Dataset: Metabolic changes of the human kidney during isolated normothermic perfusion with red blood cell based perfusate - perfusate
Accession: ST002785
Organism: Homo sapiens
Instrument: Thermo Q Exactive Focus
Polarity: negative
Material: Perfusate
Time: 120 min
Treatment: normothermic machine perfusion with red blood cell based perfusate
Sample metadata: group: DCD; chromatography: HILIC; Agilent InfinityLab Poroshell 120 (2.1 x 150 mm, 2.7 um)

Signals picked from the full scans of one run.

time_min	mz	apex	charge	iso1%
12.59	140.138	6.5e4	-	-
12.59	475.922	5.9e4	-	-
12.59	293.176	4.9e4	-	-
12.59	95.980	1.7e5	-	-
12.59	516.951	1.6e5	-	-
12.59	614.090	1.3e5	-	-
12.59	494.970	1.1e5	-	-
12.59	223.109	9.5e4	-	-
12.59	630.914	7.4e4	-	-
12.59	292.011	7.0e4	-	-
12.59	450.914	6.1e4	-	-
12.59	228.004	5.1e4	-	-
12.59	516.922	4.4e4	-	-
12.60	124.001	1.5e5	-	-
12.60	151.051	1.4e5	-	-
12.60	131.071	5.5e4	-	-
12.60	554.069	5.5e4	-	-
12.60	88.012	4.1e4	-	-
12.60	232.979	2.4e5	-	-
12.60	163.087	1.2e5	-	-
12.60	76.970	1.1e5	-	-
12.60	84.009	1.0e5	-	-
12.60	386.885	9.2e4	-	-
12.60	436.969	7.9e4	-	-
12.60	386.942	7.7e4	-	-
12.60	134.973	5.3e4	-	-
12.60	99.033	4.2e4	-	-
12.61	598.954	1.0e5	-	-
12.61	123.026	9.8e4	-	-
12.61	115.076	8.4e4	-	-
12.61	97.026	7.8e4	-	-
12.61	113.993	4.6e4	-	-
12.62	553.011	1.6e5	-	-
12.62	173.957	1.6e5	-	-
12.62	147.066	1.2e5	-	-
12.62	471.009	1.1e5	-	-
12.62	442.992	9.0e4	-	-
12.62	706.836	8.6e4	-	-
12.62	384.931	8.6e4	-	-
12.62	139.804	6.8e4	-	-
12.62	254.897	5.7e4	-	-
12.62	224.165	4.8e4	-	-
12.62	254.371	4.8e4	-	-
12.62	250.145	5.4e4	-	-
12.62	278.817	5.2e4	-	-
12.63	174.894	2.3e5	-	-
12.63	130.087	1.2e5	-	-
12.63	410.887	1.2e5	-	-
12.63	144.000	1.0e5	-	-
12.63	314.969	9.0e4	-	-
12.63	514.843	7.3e4	-	-
12.63	165.040	7.2e4	-	-
12.63	452.080	6.2e4	-	-
12.63	217.003	5.7e4	-	-
12.63	311.086	5.3e4	-	-
12.63	245.015	4.6e4	-	-
12.63	434.949	2.5e5	-	-
12.63	248.987	2.3e5	-	-
12.63	140.982	1.2e5	-	-
12.63	412.966	1.0e5	-	-
12.63	187.108	8.4e4	-	-
12.63	658.974	6.7e4	-	-
12.63	366.946	5.7e4	-	-
12.63	302.947	5.3e4	-	-
12.63	133.014	4.9e4	-	-
12.63	272.958	4.0e4	-	-
12.64	329.987	2.0e5	-	-
12.64	80.012	1.9e5	-	-
12.64	82.003	1.8e5	-	-
12.64	576.973	8.7e4	-	-
12.64	440.899	8.1e4	-	-
12.64	471.033	5.4e4	-	-
12.64	456.965	4.7e4	-	-
12.64	141.053	1.6e5	-	-
12.64	232.965	1.4e5	-	-
12.64	436.928	8.1e4	-	-
12.64	129.092	7.5e4	-	-
12.64	392.938	7.5e4	-	-
12.64	478.841	6.9e4	-	-
12.64	405.912	4.5e4	-	-
12.65	223.108	8.0e4	-	-
12.65	162.978	7.8e4	-	-
12.65	466.909	7.4e4	-	-
12.65	696.091	5.6e4	-	-
12.65	534.086	4.1e4	-	-
12.65	159.939	1.0e5	-	-
12.65	592.876	4.8e4	-	-
12.65	337.236	4.7e4	-	-
12.65	111.947	3.4e4	-	-
12.66	364.877	8.9e4	-	-
12.66	446.881	8.2e4	-	-
12.66	460.830	7.7e4	-	-
12.66	575.997	7.5e4	-	-
12.66	522.830	7.0e4	-	-
12.66	219.175	6.7e4	-	-
12.66	201.025	5.9e4	-	-
12.66	188.059	5.1e4	-	-
12.66	376.907	4.0e4	-	-
12.66	384.906	2.6e5	-	-
12.66	166.994	2.5e5	-	-
12.66	406.888	2.1e5	-	-
12.66	330.963	1.1e5	-	-
12.66	356.918	1.1e5	-	-
12.66	196.864	9.8e4	-	-
12.66	396.971	7.9e4	-	-
12.66	138.020	7.5e4	-	-
12.66	229.119	6.0e4	-	-
12.66	119.000	5.9e4	-	-
12.66	177.983	5.7e4	-	-
12.67	183.013	1.9e5	-	-
12.67	369.084	1.5e5	-	-
12.67	244.962	5.7e4	-	-
12.67	141.904	5.5e4	-	-
12.67	460.904	5.4e4	-	-
12.67	384.950	4.4e4	-	-
12.67	556.944	4.2e4	-	-
12.67	159.102	1.2e5	-	-
12.67	718.794	8.9e4	-	-
12.67	223.111	6.6e4	-	-
12.67	386.910	4.6e4	-	-
12.68	670.011	9.4e4	-	-
12.68	280.968	7.1e4	-	-
12.68	281.249	5.7e4	-	-
12.68	232.915	4.9e4	-	-
12.68	376.875	4.5e4	-	-
12.69	157.087	1.2e5	-	-
12.69	305.875	9.3e4	-	-
12.69	205.974	8.7e4	-	-
12.69	101.010	7.7e4	-	-
12.69	418.893	5.6e4	-	-
12.69	279.066	5.4e4	-	-
12.69	224.165	5.1e4	-	-
12.69	452.064	4.9e4	-	-
12.69	307.002	4.0e4	-	-
12.69	324.884	2.2e5	-	-
12.69	485.026	6.1e4	-	-
12.69	408.867	6.1e4	-	-
12.69	137.996	5.8e4	-	-
12.69	287.397	5.7e4	-	-
12.69	474.942	5.1e4	-	-
12.70	248.960	1.3e5	-	-
12.70	117.929	2.5e5	-	-
12.70	82.003	1.6e5	-	-
12.70	76.979	6.7e4	-	-
12.70	396.911	5.6e4	-	-
12.70	354.892	5.1e4	-	-
12.70	181.072	5.0e4	-	-
12.71	78.959	2.5e5	-	-
12.71	164.978	1.6e5	-	-
12.71	658.775	8.8e4	-	-
12.71	342.895	8.3e4	-	-
12.71	436.928	6.1e4	-	-
12.71	193.911	5.8e4	-	-
12.71	141.975	4.8e4	-	-
12.71	115.004	4.4e4	-	-
12.71	444.900	4.4e4	-	-
12.71	254.961	3.4e4	-	-
12.71	140.980	1.4e5	-	-
12.71	248.057	7.5e4	-	-
12.71	227.101	4.5e4	-	-
12.72	196.866	7.7e4	-	-
12.72	241.217	5.1e4	-	-
12.72	315.254	3.6e4	-	-
12.72	165.040	8.7e4	-	-
12.72	376.907	4.2e4	-	-
12.73	116.035	4.7e4	-	-
12.73	500.874	4.3e4	-	-
12.73	143.072	4.3e4	-	-
12.73	169.012	8.2e4	-	-
12.73	143.071	5.1e4	-	-
12.74	162.978	6.8e4	-	-
12.74	201.412	6.7e4	-	-
12.74	156.012	6.2e4	-	-
12.74	190.955	4.7e4	-	-
12.74	510.873	4.5e4	-	-
12.74	99.033	3.0e4	-	-
12.75	157.005	6.3e4	-	-
12.75	129.092	5.8e4	-	-
12.76	228.932	2.0e5	-	-
12.76	544.812	3.3e4	-	-
12.76	182.988	1.6e5	-	-
12.76	221.104	5.4e4	-	-
12.76	223.109	4.7e4	-	-
12.76	288.083	4.2e4	-	-
12.76	135.045	4.1e4	-	-
12.76	408.868	4.1e4	-	-
12.76	340.990	3.8e4	-	-
12.76	117.056	3.8e4	-	-
12.77	310.935	1.3e5	-	-
12.77	354.924	8.4e4	-	-
12.77	254.897	5.6e4	-	-
12.77	293.926	5.1e4	-	-
12.77	98.967	5.8e4	-	-
12.78	452.081	5.6e4	-	-
12.78	113.024	3.7e4	-	-
12.78	368.911	3.0e4	-	-
12.78	430.849	6.5e4	-	-
12.78	137.036	6.0e4	-	-
12.78	136.991	3.0e4	-	-
12.79	294.904	6.1e4	-	-
12.79	134.973	1.3e5	-	-
12.79	192.911	3.9e4	-	-
12.79	141.904	3.5e4	-	-
12.79	214.911	3.2e4	-	-
12.80	188.939	2.3e5	-	-
12.80	281.248	4.8e4	-	-
12.80	178.963	4.1e4	-	-
12.80	533.090	3.3e4	-	-
12.80	138.999	3.1e4	-	-
12.80	280.921	2.3e5	-	-
12.80	198.966	1.3e5	-	-
12.80	681.968	4.1e4	-	-
12.80	474.046	4.0e4	-	-
12.80	140.979	3.5e4	-	-
12.80	253.217	3.5e4	-	-
12.80	260.998	3.2e4	-	-
12.81	292.893	6.9e4	-	-
12.81	336.890	6.6e4	-	-
12.81	134.865	5.2e4	-	-
12.81	206.950	4.2e4	-	-
12.82	314.908	2.0e5	-	-
12.82	390.063	7.7e4	-	-
12.82	298.906	5.9e4	-	-
12.82	392.937	3.7e4	-	-
12.82	74.033	3.6e4	-	-
12.82	684.855	3.5e4	-	-
12.82	136.991	3.1e4	-	-
12.82	82.003	9.6e4	-	-
12.82	141.053	9.4e4	-	-
12.82	181.072	4.7e4	-	-
12.83	130.087	9.0e4	-	-
12.83	274.887	4.3e4	-	-
12.83	118.969	3.3e4	-	-
12.83	392.042	6.8e4	-	-
12.83	360.989	4.8e4	-	-
12.83	364.903	3.6e4	-	-
12.83	96.986	3.3e4	-	-
12.84	132.868	1.1e5	-	-
12.84	486.022	3.4e4	-	-
12.84	119.070	5.2e4	-	-
12.85	188.059	5.3e4	-	-
12.85	76.979	4.5e4	-	-
12.85	187.098	3.5e4	-	-
12.85	605.956	3.4e4	-	-
12.85	197.013	7.9e4	-	-
12.85	165.951	7.1e4	-	-
12.85	220.944	5.4e4	-	-
12.85	254.961	4.8e4	-	-
12.85	293.176	3.9e4	-	-
12.85	141.065	3.7e4	-	-
12.85	139.081	3.3e4	-	-
12.85	250.940	3.1e4	-	-
12.86	147.049	4.8e4	-	-
12.86	306.876	3.9e4	-	-
12.86	337.236	3.2e4	-	-
12.86	294.930	3.2e4	-	-
12.86	137.996	5.6e4	-	-
12.86	135.045	4.5e4	-	-
12.86	145.051	4.4e4	-	-
12.87	175.018	2.8e5	-	-
12.87	250.145	5.9e4	-	-
12.87	158.956	3.7e4	-	-
12.87	343.821	3.0e4	-	-
12.88	232.915	6.0e4	-	-
12.88	123.022	8.9e4	-	-
12.88	217.003	5.7e4	-	-
12.88	178.980	3.2e4	-	-
12.88	75.009	3.1e4	-	-
12.88	140.009	3.0e4	-	-
12.89	115.007	2.6e5	-	-
12.89	164.011	5.1e4	-	-
12.89	122.968	3.6e4	-	-
12.89	143.023	5.8e4	-	-
12.89	134.865	4.9e4	-	-
12.89	125.900	4.9e4	-	-
12.89	138.999	4.2e4	-	-
12.89	172.088	3.5e4	-	-
12.89	166.957	3.3e4	-	-
12.90	141.060	1.8e5	1	12
12.90	570.849	1.6e5	-	-
12.90	196.866	6.4e4	-	-
12.90	373.906	9.8e4	-	-
12.90	115.004	4.8e4	-	-
12.90	187.072	3.7e4	-	-
12.90	88.012	3.4e4	-	-
12.91	129.019	2.1e5	-	-
12.91	76.979	5.1e4	-	-
12.91	158.970	4.8e4	-	-
12.91	134.973	1.4e5	-	-
12.91	185.155	4.0e4	-	-
12.92	243.135	3.4e4	-	-
12.93	176.064	7.1e4	-	-
12.93	116.035	4.2e4	-	-
12.93	162.978	3.0e4	-	-
12.93	161.045	2.6e5	-	-
12.93	186.077	1.1e5	-	-
12.93	103.004	9.0e4	-	-
12.93	111.000	6.2e4	-	-
12.93	96.986	3.4e4	-	-
12.93	234.379	3.1e4	-	-
12.94	162.041	9.5e4	-	-
12.94	344.319	6.9e4	2	29
12.94	132.030	4.9e4	-	-
12.94	141.064	1.5e5	-	-
12.94	229.119	1.2e5	-	-
12.94	140.982	5.3e4	-	-
12.94	141.054	5.1e4	-	-
12.94	125.900	4.6e4	-	-
12.95	157.050	1.2e5	-	-
12.95	485.027	5.7e4	-	-
12.95	205.071	5.3e4	-	-
12.95	284.919	3.2e4	-	-
12.95	703.950	3.2e4	-	-
12.96	239.016	2.0e5	-	-
12.96	247.990	2.0e5	-	-
12.96	370.061	1.9e5	-	-
12.96	163.024	1.2e5	-	-
12.96	189.077	8.8e4	-	-
12.96	235.954	6.6e4	-	-
12.96	177.040	1.6e5	-	-
12.96	308.060	1.4e5	-	-
12.96	466.014	1.2e5	-	-
12.96	174.041	4.3e4	-	-
12.96	196.863	4.3e4	-	-
12.96	221.067	3.4e4	-	-
12.96	445.034	3.0e4	-	-
12.97	115.007	2.7e5	-	-
12.97	191.056	8.0e4	-	-
12.97	143.035	3.8e4	-	-
12.97	253.217	3.7e4	-	-
12.98	133.014	1.8e5	-	-
12.98	158.046	7.5e4	-	-
12.98	659.987	5.0e4	-	-
12.98	171.066	3.4e4	-	-
12.98	290.077	3.3e4	-	-
12.98	256.905	3.2e4	-	-
12.98	354.892	3.0e4	-	-
12.99	159.030	3.0e4	-	-
12.99	123.902	1.2e5	-	-
12.99	193.911	5.6e4	-	-
12.99	370.077	4.7e4	-	-
13.00	129.019	2.5e5	-	-
13.00	205.035	1.4e5	-	-
13.00	172.901	9.3e4	-	-
13.00	149.009	6.8e4	-	-
13.00	343.994	6.0e4	-	-
13.00	174.893	2.7e5	-	-
13.00	270.062	6.8e4	-	-
13.00	76.970	5.1e4	-	-
13.00	76.979	3.4e4	-	-
13.00	153.992	3.0e4	-	-
13.01	315.041	2.7e5	1	14
13.01	159.939	2.9e4	-	-
13.01	190.035	8.5e4	-	-
13.01	156.894	4.6e4	-	-
13.01	125.900	4.4e4	-	-
13.02	188.966	3.4e4	-	-
13.03	141.062	1.8e5	-	-
13.04	174.900	1.1e5	-	-
13.04	325.184	3.8e4	-	-
13.04	140.971	1.3e5	-	-
13.04	167.057	1.2e5	-	-
13.04	119.070	4.7e4	-	-
13.04	197.013	4.7e4	-	-
13.04	161.108	3.1e4	-	-
13.04	158.127	3.1e4	-	-
13.05	85.029	6.4e4	-	-
13.05	175.005	5.3e4	-	-
13.05	207.014	4.3e4	-	-
13.05	192.911	3.6e4	-	-
13.05	178.963	3.5e4	-	-
13.05	308.900	3.0e4	-	-
13.06	192.023	2.7e5	-	-
13.06	284.920	3.0e4	-	-
13.06	141.063	1.4e5	-	-
13.06	76.979	4.4e4	-	-
13.06	187.098	3.1e4	-	-
13.07	202.036	4.3e4	-	-
13.07	175.024	4.1e4	-	-
13.07	111.947	3.7e4	-	-
13.08	307.876	3.8e4	-	-
13.08	175.016	1.9e5	-	-
13.09	287.082	2.3e5	-	-
13.09	174.893	1.9e5	-	-
13.09	141.061	1.4e5	-	-
13.09	151.040	3.8e4	-	-
13.09	175.006	6.1e4	-	-
13.09	265.148	4.4e4	-	-
13.09	533.067	4.2e4	-	-
13.09	360.957	3.7e4	-	-
13.09	146.025	3.2e4	-	-
13.09	159.077	3.0e4	-	-
13.09	210.088	3.0e4	-	-
13.10	111.009	8.4e4	-	-
13.10	329.030	4.8e4	-	-
13.10	214.911	3.8e4	-	-
13.10	344.819	3.5e4	-	-
13.10	123.022	9.9e4	-	-
13.10	193.024	6.3e4	-	-
13.11	80.975	2.4e5	-	-
